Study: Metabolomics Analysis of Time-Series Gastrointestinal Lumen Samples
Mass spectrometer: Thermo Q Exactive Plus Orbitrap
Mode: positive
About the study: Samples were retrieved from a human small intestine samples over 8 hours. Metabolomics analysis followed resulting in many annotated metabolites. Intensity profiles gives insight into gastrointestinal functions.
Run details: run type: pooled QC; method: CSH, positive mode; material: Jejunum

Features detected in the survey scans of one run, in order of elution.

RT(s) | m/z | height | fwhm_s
709 | 273.2589 | 7.6e5 | 5
709 | 285.2587 | 7.3e5 | 4
709 | 201.1645 | 6.4e5 | 4
709 | 245.2275 | 6.0e5 | 3
709 | 145.1017 | 5.7e5 | 4
709 | 738.7107 | 5.4e5 | 3
709 | 241.1960 | 4.1e5 | 4
709 | 367.3367 | 2.0e5 | 5
709 | 751.7117 | 9.2e5 | 5
709 | 299.2744 | 5.0e5 | 4
709 | 725.0505 | 5.0e5 | 5
709 | 724.3315 | 4.5e5 | 4
709 | 163.1487 | 4.3e5 | 3
709 | 193.1958 | 2.3e5 | 4
709 | 121.1015 | 1.8e5 | 4
709 | 231.2115 | 1.8e5 | 4
710 | 159.2604 | 9.8e5 | 5
710 | 181.4274 | 8.3e5 | 4
710 | 159.1532 | 6.6e5 | 4
710 | 159.0417 | 5.4e5 | 4
710 | 358.0849 | 5.2e5 | 5
710 | 357.8344 | 5.0e5 | 5
710 | 350.2554 | 2.3e5 | 8
710 | 392.2743 | 2.1e5 | 4
710 | 231.1103 | 2.1e5 | 4
710 | 149.1331 | 1.2e6 | 4
710 | 708.6759 | 9.3e5 | 4
710 | 205.1959 | 8.0e5 | 4
710 | 371.3171 | 7.1e5 | 3
710 | 750.7151 | 5.7e5 | 4
710 | 236.1686 | 5.1e5 | 4
710 | 131.0860 | 4.7e5 | 5
710 | 258.2310 | 4.6e5 | 4
710 | 271.2431 | 4.3e5 | 5
710 | 358.0982 | 2.7e5 | 5
710 | 179.1801 | 2.2e5 | 5
710 | 191.1801 | 2.1e5 | 4
711 | 229.1961 | 1.1e6 | 4
711 | 369.4770 | 1.0e6 | 5
711 | 247.2431 | 9.3e5 | 5
